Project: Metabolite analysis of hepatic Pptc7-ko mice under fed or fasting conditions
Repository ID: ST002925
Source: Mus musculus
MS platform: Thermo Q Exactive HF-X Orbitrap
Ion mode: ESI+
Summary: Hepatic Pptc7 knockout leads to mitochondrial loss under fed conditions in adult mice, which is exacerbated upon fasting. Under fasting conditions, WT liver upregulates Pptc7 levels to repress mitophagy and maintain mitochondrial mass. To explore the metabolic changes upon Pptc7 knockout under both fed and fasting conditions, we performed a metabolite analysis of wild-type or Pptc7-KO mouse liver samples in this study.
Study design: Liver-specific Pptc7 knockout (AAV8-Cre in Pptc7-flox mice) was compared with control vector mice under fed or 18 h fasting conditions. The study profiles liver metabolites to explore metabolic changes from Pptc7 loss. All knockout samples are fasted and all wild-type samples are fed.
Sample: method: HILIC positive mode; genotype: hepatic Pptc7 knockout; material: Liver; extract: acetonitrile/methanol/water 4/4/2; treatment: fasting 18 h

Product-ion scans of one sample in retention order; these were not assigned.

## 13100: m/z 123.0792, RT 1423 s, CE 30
strong (>30%): 82.053
weak (<5%): 98.929 63.096 57.973

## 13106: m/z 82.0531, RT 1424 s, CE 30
strong (>30%): 82.053 55.038 54.034
medium (5-30%): 53.998 67.030 55.018

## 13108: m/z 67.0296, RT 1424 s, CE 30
strong (>30%): 67.030
weak (<5%): 67.055 67.065 66.993

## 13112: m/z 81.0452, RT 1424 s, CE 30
strong (>30%): 54.035 81.045
weak (<5%): 79.055 53.998 53.039

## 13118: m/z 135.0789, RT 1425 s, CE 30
strong (>30%): 93.045 94.053 135.079
medium (5-30%): 84.032 108.043
weak (<5%): 83.024 107.086 68.037 95.061 56.038

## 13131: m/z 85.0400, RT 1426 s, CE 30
strong (>30%): 85.040
weak (<5%): 57.034 57.054 67.055 68.025 56.050 57.045

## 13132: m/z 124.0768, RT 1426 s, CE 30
strong (>30%): 83.061 83.056
medium (5-30%): 82.053 108.050 92.915

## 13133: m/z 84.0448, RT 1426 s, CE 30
strong (>30%): 84.045 56.050
weak (<5%): 53.003

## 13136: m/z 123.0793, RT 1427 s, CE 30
strong (>30%): 82.053
weak (<5%): 107.275 105.172 77.234 67.856 53.409 73.537 110.847

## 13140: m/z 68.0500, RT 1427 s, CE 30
strong (>30%): 68.050
weak (<5%): 66.043

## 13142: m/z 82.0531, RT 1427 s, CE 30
strong (>30%): 82.053 55.038 54.034
medium (5-30%): 67.030 55.018

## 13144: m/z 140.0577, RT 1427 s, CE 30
strong (>30%): 140.058 58.029 81.021
medium (5-30%): 99.056 69.993 99.032 122.047
weak (<5%): 57.045 98.072 122.071

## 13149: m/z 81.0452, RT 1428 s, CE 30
strong (>30%): 54.035 81.045
weak (<5%): 79.055 53.998

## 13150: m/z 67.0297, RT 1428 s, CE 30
strong (>30%): 67.030
weak (<5%): 67.055

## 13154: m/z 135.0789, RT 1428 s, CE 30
strong (>30%): 93.045 94.053 135.079
medium (5-30%): 108.043 84.032
weak (<5%): 107.086 68.037 83.024 108.068 95.061

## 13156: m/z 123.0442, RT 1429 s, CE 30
strong (>30%): 82.053
weak (<5%): 82.004 59.040 75.991

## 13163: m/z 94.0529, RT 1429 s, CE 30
strong (>30%): 94.053 53.027 52.019 67.042
medium (5-30%): 54.035 70.029 84.032
weak (<5%): 83.024 66.034 79.030

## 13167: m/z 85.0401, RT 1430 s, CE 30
strong (>30%): 85.040
weak (<5%): 67.055 57.053 57.034 56.050 68.025

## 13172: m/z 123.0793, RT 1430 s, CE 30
strong (>30%): 82.053
weak (<5%): 120.307 97.791 106.454 51.661 116.921 54.190 83.725

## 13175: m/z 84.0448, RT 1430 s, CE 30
strong (>30%): 84.045
medium (5-30%): 56.050
weak (<5%): 53.003

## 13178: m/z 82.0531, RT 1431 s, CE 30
strong (>30%): 82.053 55.038 54.035
medium (5-30%): 61.994

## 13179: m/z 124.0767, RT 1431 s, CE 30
strong (>30%): 83.061 83.056
medium (5-30%): 82.053 95.871 82.905 102.115 85.879

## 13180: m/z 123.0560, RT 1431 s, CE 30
strong (>30%): 82.053
weak (<5%): 121.111 84.937 73.884

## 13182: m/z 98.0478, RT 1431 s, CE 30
strong (>30%): 81.045 57.045 98.048
medium (5-30%): 56.038 54.035 71.061
weak (<5%): 57.022 70.066 55.030 55.018

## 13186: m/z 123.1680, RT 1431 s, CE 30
strong (>30%): 82.053
weak (<5%): 92.025 100.026

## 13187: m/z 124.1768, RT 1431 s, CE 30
strong (>30%): 83.061 83.056
medium (5-30%): 82.053 54.936 53.939

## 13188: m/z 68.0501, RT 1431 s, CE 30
strong (>30%): 68.050 68.033
medium (5-30%): 68.027
weak (<5%): 67.030

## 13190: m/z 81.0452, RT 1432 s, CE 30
strong (>30%): 54.035 81.045
weak (<5%): 79.055 53.998 53.039

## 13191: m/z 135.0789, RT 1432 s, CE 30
strong (>30%): 93.045 94.053 135.079
medium (5-30%): 84.032 108.043
weak (<5%): 107.086 83.024 95.061 68.038 108.068

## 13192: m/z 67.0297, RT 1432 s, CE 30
strong (>30%): 67.030
weak (<5%): 67.055 67.065 66.993

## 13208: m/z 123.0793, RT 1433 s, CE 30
strong (>30%): 82.053
weak (<5%): 123.079 80.050 55.959 70.887

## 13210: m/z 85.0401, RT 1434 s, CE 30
strong (>30%): 85.040
weak (<5%): 57.034 57.053 67.055 68.025 58.029

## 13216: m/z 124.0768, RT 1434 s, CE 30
strong (>30%): 83.061 83.056
medium (5-30%): 82.053 78.963 51.921 72.901 59.892

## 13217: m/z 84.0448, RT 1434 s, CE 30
strong (>30%): 84.045 56.050
weak (<5%): 53.003

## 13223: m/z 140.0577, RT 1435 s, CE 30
strong (>30%): 140.058 58.029 81.021
medium (5-30%): 99.056 69.993 99.032 122.048
weak (<5%): 57.045 98.072 122.071

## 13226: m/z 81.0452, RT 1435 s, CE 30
strong (>30%): 54.035 81.045
weak (<5%): 79.055 53.998 53.039

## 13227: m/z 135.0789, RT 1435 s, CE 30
strong (>30%): 93.045 94.053 135.079
medium (5-30%): 84.032 108.043
weak (<5%): 68.037 107.086 83.024 95.061 56.038

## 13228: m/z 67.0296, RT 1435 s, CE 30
strong (>30%): 67.030
weak (<5%): 67.055 67.065 66.993

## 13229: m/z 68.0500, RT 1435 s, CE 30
strong (>30%): 68.050 68.033
medium (5-30%): 68.027
weak (<5%): 68.087 67.030

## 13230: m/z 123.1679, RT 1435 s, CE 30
strong (>30%): 82.053
weak (<5%): 61.004 82.004 51.897

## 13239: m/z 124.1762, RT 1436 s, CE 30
strong (>30%): 83.061 83.056 82.053
medium (5-30%): 87.901 111.145 119.096

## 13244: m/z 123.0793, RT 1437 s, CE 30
strong (>30%): 82.053
weak (<5%): 123.079 119.138 65.923 75.097 65.905

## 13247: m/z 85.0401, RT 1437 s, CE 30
strong (>30%): 85.040
weak (<5%): 57.053 57.034 67.055 68.025

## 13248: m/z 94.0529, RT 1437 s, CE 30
strong (>30%): 94.053 53.027 52.019 67.042
medium (5-30%): 54.034 70.029 84.032
weak (<5%): 66.034 83.025 68.037

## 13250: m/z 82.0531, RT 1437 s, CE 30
strong (>30%): 82.053 55.038 67.030 54.034

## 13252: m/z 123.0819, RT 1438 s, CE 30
strong (>30%): 83.061 83.056
medium (5-30%): 82.053 107.284 59.841 78.712 51.634 70.675 64.869 68.619

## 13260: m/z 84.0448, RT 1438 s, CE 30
strong (>30%): 84.045 56.050
weak (<5%): 53.003

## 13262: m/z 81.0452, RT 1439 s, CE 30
strong (>30%): 54.035 81.045
weak (<5%): 79.055 53.998 53.039

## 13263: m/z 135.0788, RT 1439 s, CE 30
strong (>30%): 93.045 94.053 135.079
medium (5-30%): 84.032 108.043
weak (<5%): 107.086 68.037 83.024 95.061 56.038

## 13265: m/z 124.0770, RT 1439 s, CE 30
strong (>30%): 83.061 83.056
medium (5-30%): 82.053 119.970 97.104

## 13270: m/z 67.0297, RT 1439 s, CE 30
strong (>30%): 67.030
weak (<5%): 67.055

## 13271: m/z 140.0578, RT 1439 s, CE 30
strong (>30%): 58.029 140.058 81.021 99.056
medium (5-30%): 99.032 69.993 122.047
weak (<5%): 57.045 98.072 98.048

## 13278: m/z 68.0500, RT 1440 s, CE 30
strong (>30%): 68.050 68.033
medium (5-30%): 68.027
weak (<5%): 67.030

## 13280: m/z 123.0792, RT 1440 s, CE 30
strong (>30%): 82.053
weak (<5%): 84.051 76.900 75.008

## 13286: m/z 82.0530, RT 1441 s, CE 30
strong (>30%): 55.038 82.053
medium (5-30%): 54.034 67.030 65.090

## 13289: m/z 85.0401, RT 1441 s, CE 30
strong (>30%): 85.040
weak (<5%): 57.034 67.055 57.054 56.050 68.025

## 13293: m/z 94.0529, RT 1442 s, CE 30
strong (>30%): 94.053 53.027 52.019 67.042
medium (5-30%): 70.029 54.035 84.032
weak (<5%): 83.025 66.034 79.055

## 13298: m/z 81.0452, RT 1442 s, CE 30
strong (>30%): 54.035 81.045
weak (<5%): 79.055 53.998 53.039

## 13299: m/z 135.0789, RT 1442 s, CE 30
strong (>30%): 93.045 94.053 135.079
medium (5-30%): 84.032 108.043
weak (<5%): 68.037 107.086 95.061 81.045 108.069

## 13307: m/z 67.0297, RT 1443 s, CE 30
strong (>30%): 67.030
weak (<5%): 67.055
